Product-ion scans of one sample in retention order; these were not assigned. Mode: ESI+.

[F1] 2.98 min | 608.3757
608.384,100
606.305,3
605.646,2
605.347,9
598.269,2
592.363,8
591.362,29
573.308,3
505.323,2
480.313,2
416.264,4
355.177,2
337.099,2
336.159,2
327.222,3
311.129,2
265.165,5
236.107,2
221.140,4
177.113,14
172.070,2
141.119,2
134.087,3
133.153,2
133.086,13
103.097,4
103.039,5
89.063,3

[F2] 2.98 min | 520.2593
520.266,100
518.283,24
517.761,14
515.262,13
514.576,12
514.252,19
497.092,17
495.242,12
484.708,14
471.758,14
410.192,13
400.002,13
379.210,16
265.092,17
243.146,12
238.132,14
230.077,12
209.105,23
203.065,82
181.107,23
175.071,49
159.082,15
157.061,21
147.097,12
120.082,15
115.053,19
110.073,20
90.057,12

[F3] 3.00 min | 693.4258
690.572,7
690.537,8
689.895,7
678.457,9
677.412,32
676.406,100
675.382,17
635.392,8
607.961,7
584.660,9
568.322,7
566.243,6
483.297,12
482.299,26
480.095,6
439.274,11
438.265,40
394.243,31
352.229,11
351.222,14
350.213,14
306.195,24
262.163,21
244.131,7
198.082,7
197.167,7
120.082,10
76.037,7

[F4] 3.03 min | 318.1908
309.191,5
283.110,7
264.129,9
259.245,2
243.148,22
233.955,2
222.138,9
221.139,25
199.126,16
177.113,32
155.099,21
146.096,5
133.088,100
106.038,13
89.060,65

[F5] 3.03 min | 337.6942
329.183,15
321.166,12
307.171,15
301.167,12
296.874,17
285.894,13
279.042,14
273.137,12
246.134,20
243.118,17
228.797,12
226.097,14
217.100,15
211.145,17
210.192,15
210.117,20
188.101,41
186.113,14
160.982,24
145.101,13
144.074,19
141.054,16
136.083,17
133.088,100
131.074,17
130.094,25
117.091,20
90.063,12

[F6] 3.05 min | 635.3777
635.387,100
632.835,30
632.315,36
629.531,39
620.340,33
619.372,75
618.379,32
591.359,31
583.378,38
581.945,38
544.312,34
528.342,31
471.289,36
469.273,60
456.341,39
440.301,34
382.241,33
352.100,38
342.182,37
338.213,67
331.164,31
311.152,33
293.165,40
205.118,30
187.115,33
185.125,31
133.089,74
120.083,39

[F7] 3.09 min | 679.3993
679.408,100
676.687,8
676.105,8
675.515,7
673.043,10
671.601,7
640.322,11
615.557,7
522.481,7
488.267,7
485.306,6
459.277,7
354.007,10
353.232,8
309.191,9
283.175,7
271.996,7
266.174,7
265.164,9
221.137,15
206.145,8
177.113,30
174.109,7
159.098,7
133.087,43
133.056,8
131.067,7
129.107,8

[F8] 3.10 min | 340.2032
338.197,9
338.112,5
323.271,5
323.090,5
309.208,5
282.132,7
265.165,9
265.142,7
265.099,5
248.976,5
242.145,8
239.148,5
228.121,8
221.139,16
206.140,11
206.060,5
199.131,9
180.069,6
178.114,5
177.113,31
175.096,13
164.917,5
155.071,5
134.087,6
133.086,37
90.062,9
89.060,100
87.046,10

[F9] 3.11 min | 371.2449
369.682,34
369.172,100
353.217,44
309.163,37
304.753,11
287.138,9
244.076,58
228.117,41
227.148,38
226.132,53
204.990,44
183.082,64
178.120,48
176.017,10
134.048,66
89.056,57
87.066,97

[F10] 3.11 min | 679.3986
679.408,100
673.340,29
672.407,25
626.338,31
586.868,27
576.739,24
562.342,27
534.244,27
485.367,23
476.705,28
472.077,31
469.738,24
429.219,27
426.321,27
423.735,33
406.196,27
366.893,31
301.116,33
265.173,69
257.139,23
250.171,23
231.056,26
194.957,33
183.996,26
181.172,23
166.084,25
133.084,96
89.064,31

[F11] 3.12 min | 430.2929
430.298,40
428.284,20
424.265,19
422.331,18
413.274,95
401.182,15
366.881,15
337.231,23
311.680,17
285.137,18
274.165,17
269.206,19
261.131,15
261.044,16
248.142,18
243.028,18
234.021,16
229.136,16
228.123,100
209.145,16
206.127,15
205.143,22
164.928,15
133.086,48
132.106,19
120.077,16
104.079,21
89.070,32

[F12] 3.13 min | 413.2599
398.248,25
397.737,30
381.693,20
381.208,23
380.233,35
373.089,18
369.236,17
356.268,24
351.222,23
349.203,21
336.198,58
299.144,29
252.878,16
243.079,22
228.121,100
226.098,33
221.134,20
213.109,19
186.133,27
181.124,22
164.921,23
163.118,17
149.101,31
147.099,32
120.086,21
107.127,23
104.081,24
103.071,17

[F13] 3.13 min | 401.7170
401.714,47
395.233,28
394.243,57
393.208,74
391.182,35
383.221,28
365.269,35
361.060,33
357.416,25
355.158,26
350.204,34
350.183,46
347.167,39
327.236,48
318.187,25
306.200,54
283.173,26
275.176,41
211.085,100
197.078,31
188.146,28
178.112,33
177.181,29
177.137,37
160.106,46
133.086,43
101.060,30
89.046,33

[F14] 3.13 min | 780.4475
765.473,36
764.495,33
764.455,50
763.423,30
746.179,33
744.403,30
742.866,41
699.109,40
694.806,38
571.138,40
482.289,100
466.276,44
438.273,53
394.247,34
387.177,35
363.164,30
327.127,32
308.204,33
299.960,40
278.114,37
254.138,30
231.092,37
228.116,32
224.107,35
213.123,34
206.933,30
157.084,34
133.086,39

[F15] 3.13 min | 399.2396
397.708,10
394.249,22
386.235,11
382.726,19
381.227,15
380.242,11
357.000,10
353.149,10
352.230,11
350.221,15
338.695,17
330.176,9
324.218,10
307.090,11
306.998,10
287.153,10
265.168,11
265.034,13
228.132,12
211.095,100
199.131,10
177.120,13
161.131,11
159.102,16
133.089,14
117.087,12
101.062,12
89.063,27

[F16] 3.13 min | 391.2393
389.189,66
382.718,33
375.160,46
374.146,35
370.180,28
356.122,32
345.139,28
320.165,28
309.176,29
307.136,40
252.107,31
245.092,76
227.169,44
221.130,55
219.125,28
218.142,29
217.146,31
211.092,69
205.078,30
203.082,35
187.133,31
177.119,39
143.099,42
133.087,100
130.095,31
103.079,33
89.065,53
87.046,50

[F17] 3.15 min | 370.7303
362.222,17
351.181,6
351.146,6
340.709,8
307.683,10
307.181,7
266.172,6
239.155,16
232.128,14
226.141,7
222.145,10
221.139,8
199.126,29
197.091,7
188.131,8
188.099,9
178.116,21
177.113,41
166.095,8
165.094,10
155.098,9
133.087,100
111.082,8
111.047,7
102.071,11
90.066,9
89.060,49
88.052,7

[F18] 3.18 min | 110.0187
110.018,100
90.950,23
87.011,22

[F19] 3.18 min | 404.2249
402.651,62
395.744,36
395.240,53
394.247,50
378.156,48
376.747,38
342.150,50
341.194,53
329.184,46
308.207,35
306.195,75
254.149,50
239.146,42
221.134,40
213.120,42
179.105,43
177.111,40
175.089,48
155.100,59
146.094,46
134.091,41
133.104,34
133.083,100
120.100,42
99.042,93
89.058,80
87.046,46
79.954,44

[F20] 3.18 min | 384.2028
382.243,38
382.209,24
379.234,17
374.216,24
373.212,37
362.211,27
349.094,20
348.152,19
343.080,16
342.067,17
340.232,15
339.247,39
323.226,16
319.151,18
309.243,18
309.200,17
272.148,14
243.143,23
240.152,21
222.141,21
199.123,60
177.110,100
147.066,20
133.086,59
130.088,24
103.079,20
103.041,35
89.061,65

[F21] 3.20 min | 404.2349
404.236,11
396.224,13
395.737,35
395.232,56
395.148,12
393.249,9
385.248,15
384.232,9
373.215,10
320.816,10
320.193,12
276.150,11
254.144,20
245.104,9
236.080,13
222.139,9
218.144,12
217.099,10
199.921,9
188.105,19
185.081,10
177.110,52
166.094,18
135.102,10
133.088,85
130.086,11
89.060,100
81.058,13

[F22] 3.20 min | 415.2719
406.764,52
394.249,27
369.080,28
340.689,47
322.199,24
319.055,44
270.089,26
265.150,34
254.096,44
228.115,70
226.102,43
223.146,29
223.100,36
221.136,48
219.117,42
206.162,31
191.126,31
185.082,33
179.069,34
177.112,60
175.094,42
173.129,39
133.087,100
131.072,32
95.053,27
89.073,45
89.054,46
87.047,52

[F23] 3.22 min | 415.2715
415.275,72
397.251,89
389.259,52
382.157,70
377.200,58
376.143,93
340.229,59
318.950,56
289.178,24
284.199,67
263.151,48
251.147,92
228.109,78
226.957,79
223.776,18
218.906,78
179.065,66
177.113,73
133.088,100

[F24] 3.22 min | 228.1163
210.114,53
204.963,40
186.954,70
184.157,51
182.114,100
169.086,64
167.106,91

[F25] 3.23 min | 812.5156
812.525,100
810.423,40
739.112,25
684.291,31
678.635,29
673.284,22
653.953,24
645.805,26
625.294,29
617.844,27
569.960,34
525.186,25
504.204,26
503.264,28
470.263,25
433.175,54
384.192,27
340.162,26
281.177,21
270.112,26
242.035,34
223.112,36
199.079,23
185.079,24
183.140,33
136.076,24
133.085,51
120.089,26

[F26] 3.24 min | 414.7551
406.745,6
406.247,16
397.241,8
384.754,8
384.246,6
329.045,7
309.187,28
301.050,7
284.180,8
283.189,10
265.156,10
253.128,7
228.123,17
221.139,18
219.116,6
213.116,6
199.123,16
177.113,34
175.096,9
175.025,6
133.088,100
131.070,7
124.081,10
111.074,12
107.071,6
91.053,8
89.061,83
87.046,21

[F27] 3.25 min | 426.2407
417.743,22
417.236,63
415.742,8
406.744,26
403.207,11
396.212,11
383.252,9
353.232,10
321.670,10
307.216,10
276.156,16
265.170,16
254.142,17
243.156,11
240.114,10
232.128,38
189.105,10
188.110,14
178.118,12
177.112,43
155.100,11
144.076,15
133.088,86
89.060,100

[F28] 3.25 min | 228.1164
228.117,100
184.169,66
169.125,9
162.944,23
153.048,10
145.931,12

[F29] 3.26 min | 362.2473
345.241,5
344.246,10
327.239,16
326.232,100
309.224,8
308.222,28
308.187,4
307.210,3
280.231,5
269.210,4
260.145,4
252.208,3
252.188,3
251.200,24
233.192,19
229.165,3
228.165,3
226.125,3
215.179,6
214.145,3
173.136,6
163.117,3
150.881,4
145.102,6
133.103,5
123.112,3
121.099,4
109.101,6

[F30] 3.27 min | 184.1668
172.852,25
159.806,5
143.960,35
141.960,100
116.073,12
115.985,19
98.972,29
97.971,97

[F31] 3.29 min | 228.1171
220.092,69
209.129,56
204.978,75
200.091,88
184.167,100
183.145,29
175.110,52
149.053,54
144.982,59

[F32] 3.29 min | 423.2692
421.221,57
414.769,74
413.738,100
409.288,73
404.749,88
384.088,55
378.284,75
376.233,77
357.139,51
347.931,58
341.127,65
341.112,61
339.102,59
332.221,86
307.075,63
305.073,62
297.002,72
296.192,84
278.143,49
269.137,83
250.126,79
243.121,47
228.120,53
225.059,59
167.011,70
157.144,65
104.040,98
103.039,94

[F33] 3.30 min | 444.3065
444.311,21
442.296,5
437.269,19
436.774,29
429.260,10
428.761,23
428.277,25
428.253,22
427.294,23
397.246,9
362.224,8
309.196,14
296.183,6
276.157,6
265.161,13
221.139,29
206.088,6
205.143,12
177.116,37
177.088,6
173.080,6
161.119,7
147.101,10
133.087,100
117.093,6
111.074,8
103.079,9
89.061,32

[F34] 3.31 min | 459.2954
457.741,72
457.232,32
451.285,33
441.329,35
441.239,25
439.323,35
437.473,29
436.776,32
412.204,24
403.247,29
384.858,38
340.227,37
271.127,38
265.161,35
248.162,27
235.142,28
235.114,25
226.081,26
212.036,25
193.047,36
177.115,100
156.080,43
153.092,30
147.061,28
133.087,63
130.053,40
117.057,40
103.046,32

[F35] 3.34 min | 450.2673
443.766,13
432.192,12
431.191,13
371.304,6
353.215,10
346.038,5
333.711,7
327.197,7
265.168,12
263.161,6
243.150,12
237.075,30
235.163,5
221.138,12
200.126,6
199.123,15
193.050,48
179.125,6
178.116,5
177.111,47
175.094,14
155.098,8
134.090,12
133.086,100
131.071,10
103.040,6
102.068,6
89.061,37

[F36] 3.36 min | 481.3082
481.304,30
479.753,62
479.271,35
479.228,45
478.189,31
450.743,58
450.283,33
423.175,25
421.928,28
393.113,28
311.211,41
268.128,50
253.105,31
251.148,28
249.183,35
235.121,36
228.129,34
224.072,28
223.135,44
221.142,46
218.117,29
213.126,25
189.923,25
181.126,28
177.096,34
173.125,28
133.087,100
87.047,35

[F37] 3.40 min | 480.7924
480.798,18
479.254,27
473.308,17
472.281,14
462.298,12
458.274,12
457.229,13
354.183,11
333.161,12
327.174,14
265.173,21
243.219,11
221.141,55
218.083,11
209.143,16
208.146,19
199.128,30
177.113,29
177.097,27
175.095,11
168.112,13
155.103,15
133.087,100
132.055,11
117.094,15
103.040,39
89.062,52
86.100,23

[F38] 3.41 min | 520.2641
517.767,36
517.292,35
512.245,45
502.223,59
501.244,63
501.018,33
499.005,36
498.262,42
481.267,33
480.485,45
472.207,46
397.244,33
372.227,44
343.172,40
342.850,40
301.921,32
296.233,33
293.246,34
258.122,35
245.176,39
237.071,35
213.124,50
193.052,100
178.122,33
177.109,39
130.070,62
89.060,49
87.046,39

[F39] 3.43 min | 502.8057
502.809,21
501.257,14
496.559,10
494.798,16
490.485,11
485.298,22
471.900,9
441.275,15
439.769,10
397.274,12
353.213,12
299.140,9
286.189,9
243.154,26
242.116,13
221.138,25
199.147,9
195.124,20
177.114,50
155.099,10
134.092,11
133.086,100
129.105,9
117.093,14
117.056,10
102.070,11
89.060,62
87.048,14

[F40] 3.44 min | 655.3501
655.360,100
653.361,40
652.160,29
644.383,27
621.309,23
578.366,24
548.784,51
515.297,25
480.292,23
475.296,45
451.274,33
393.213,32
388.186,28
371.228,38
341.161,24
312.232,24
307.042,25
306.166,28
232.155,31
221.137,23
213.160,50
185.170,25
177.118,36
133.087,33
129.067,28
121.091,26
118.083,33
89.058,28

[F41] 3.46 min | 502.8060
501.291,26
501.251,33
489.196,33
486.299,38
485.299,94
485.186,31
403.755,28
383.185,30
371.219,31
353.215,26
287.683,43
279.168,27
254.137,30
235.120,36
210.113,37
193.048,52
191.078,28
190.115,34
177.110,70
176.095,30
147.100,49
147.064,60
133.087,53
133.068,29
117.093,36
103.040,100
89.061,42
87.050,50

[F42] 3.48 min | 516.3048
510.312,26
502.763,19
496.120,24
437.243,27
369.165,18
343.144,22
327.206,22
325.065,22
309.187,22
265.151,21
263.152,18
249.170,21
237.078,50
235.151,19
221.143,49
220.011,23
205.139,32
201.149,19
199.126,24
191.132,28
185.974,20
177.114,86
145.086,23
134.091,34
133.087,100
103.079,19
103.040,23
89.063,49

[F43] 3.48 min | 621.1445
618.364,14
607.311,9
583.096,16
543.608,11
540.068,10
540.011,15
481.258,10
475.986,13
413.972,19
413.006,11
395.964,18
393.961,20
391.046,10
386.467,13
372.950,11
364.194,11
313.071,10
312.081,19
311.143,11
311.082,100
289.944,9
274.928,10
270.132,10
229.927,10
227.924,13
225.930,10
148.066,12
95.079,10

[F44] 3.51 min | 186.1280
186.132,100
181.953,11
169.120,18
167.101,11
163.135,15
163.113,35
146.106,25
145.934,13
145.104,35
127.092,26
119.977,14
109.104,15
99.064,17

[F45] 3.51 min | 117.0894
117.091,100
117.049,69

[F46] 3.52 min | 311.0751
311.078,100
309.168,7
301.980,4
294.130,6
270.933,10
267.027,5
265.109,5
246.027,9
245.159,10
245.107,11
218.021,13
183.112,5
156.078,17
156.013,12
155.181,7
154.062,7
147.083,6
133.075,11
83.116,2

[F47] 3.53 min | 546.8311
546.834,23
540.992,22
530.320,11
529.313,15
526.979,11
507.275,15
469.318,11
441.268,11
355.224,11
353.216,22
326.210,11
283.171,12
279.141,11
265.162,17
255.122,13
254.196,12
229.128,15
206.115,11
199.123,12
193.049,11
188.071,15
177.113,66
159.105,17
134.050,15
133.086,100
119.069,29
103.045,14
87.053,13

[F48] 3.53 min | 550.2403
550.247,43
539.766,39
539.305,52
538.519,85
531.230,44
528.038,38
522.784,47
505.615,51
488.252,42
479.262,61
431.273,39
408.217,46
336.233,38
299.145,37
273.700,51
251.061,69
249.075,36
237.081,54
228.125,64
204.026,37
194.119,37
193.052,42
177.118,52
133.089,100
120.082,38
117.961,44
103.037,43
89.061,43

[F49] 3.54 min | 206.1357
206.139,100
203.097,3
188.129,14
187.118,3
187.015,4
172.122,3
171.138,6
170.116,3
165.120,2
161.058,3
158.117,3
125.989,3
105.055,2
105.043,2
103.078,3
84.957,1

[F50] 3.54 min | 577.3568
575.392,18
575.285,15
574.383,22
571.837,21
571.343,29
569.352,35
569.305,17
568.853,100
563.272,73
559.357,20
479.261,16
463.771,15
441.284,15
318.704,16
281.102,21
265.164,26
237.075,51
232.131,25
221.144,27
210.116,16
195.127,22
193.049,56
177.112,55
155.102,28
147.063,15
144.074,16
133.085,95
89.060,19

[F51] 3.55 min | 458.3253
456.711,10
456.318,21
455.215,12
442.314,31
441.308,100
411.264,13
409.189,10
401.189,9
383.266,21
361.925,10
353.207,13
348.978,9
309.897,9
284.187,9
277.201,13
263.185,19
256.180,13
236.880,12
215.147,9
205.146,33
205.019,9
176.871,12
175.124,13
162.123,11
161.116,10
129.089,10
103.076,25
87.043,10

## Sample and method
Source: Homo sapiens
MS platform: maXis
Preparation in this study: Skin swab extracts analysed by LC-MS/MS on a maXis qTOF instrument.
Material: skin swab extract
Project: skin swabs
Tags: skin swabs, lesions
MassIVE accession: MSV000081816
